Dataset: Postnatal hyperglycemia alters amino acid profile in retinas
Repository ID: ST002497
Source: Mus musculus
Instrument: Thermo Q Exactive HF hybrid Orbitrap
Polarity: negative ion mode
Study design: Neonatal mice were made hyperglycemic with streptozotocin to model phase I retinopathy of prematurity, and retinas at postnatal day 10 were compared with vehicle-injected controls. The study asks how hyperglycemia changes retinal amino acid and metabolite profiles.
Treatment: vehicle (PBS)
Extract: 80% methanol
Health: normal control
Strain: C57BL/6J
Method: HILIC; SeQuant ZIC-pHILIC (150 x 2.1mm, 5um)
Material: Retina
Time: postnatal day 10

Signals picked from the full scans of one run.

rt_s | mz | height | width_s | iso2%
743 | 147.0617 | 3.9e4 | 11 | -
743 | 93.0177 | 3.2e4 | 5 | -
743 | 190.0347 | 2.1e4 | 50 | -
743 | 317.1097 | 1.7e4 | 12 | -
743 | 174.0510 | 1.5e4 | 12 | -
744 | 96.9762 | 8.3e4 | 52 | -
744 | 171.0401 | 7.5e4 | 16 | 7
744 | 146.9972 | 4.1e4 | 24 | -
744 | 341.1084 | 3.6e4 | 22 | -
744 | 526.1528 | 1.9e4 | 9 | -
745 | 205.8316 | 1.6e4 | 35 | -
747 | 243.0269 | 8.0e4 | 13 | -
747 | 189.0507 | 5.7e4 | 13 | -
747 | 260.0883 | 5.6e4 | 34 | -
747 | 156.9420 | 4.4e4 | 16 | -
747 | 93.0177 | 3.3e4 | 5 | -
747 | 94.9629 | 3.1e4 | 23 | -
747 | 533.1360 | 2.9e4 | 14 | -
747 | 154.9462 | 2.8e4 | 12 | -
747 | 184.9670 | 2.7e4 | 16 | -
747 | 297.9722 | 2.0e4 | 12 | -
747 | 222.9141 | 2.0e4 | 12 | -
747 | 198.9533 | 1.7e4 | 39 | -
748 | 229.0823 | 1.3e5 | 15 | -
748 | 364.9846 | 5.9e4 | 15 | -
748 | 147.0396 | 5.5e4 | 11 | -
748 | 162.9590 | 4.8e4 | 14 | -
748 | 347.0394 | 4.8e4 | 14 | -
748 | 254.0149 | 4.7e4 | 16 | -
748 | 188.9384 | 3.7e4 | 14 | -
748 | 122.9664 | 3.5e4 | 16 | -
748 | 275.0316 | 3.2e4 | 10 | -
748 | 235.9529 | 2.8e4 | 14 | -
748 | 211.0334 | 2.6e4 | 26 | -
748 | 132.8667 | 2.0e4 | 24 | -
748 | 173.9565 | 1.9e4 | 14 | -
748 | 551.1466 | 1.9e4 | 15 | -
748 | 390.9812 | 1.9e4 | 22 | -
748 | 134.9719 | 1.7e4 | 14 | -
748 | 174.9537 | 1.6e4 | 14 | -
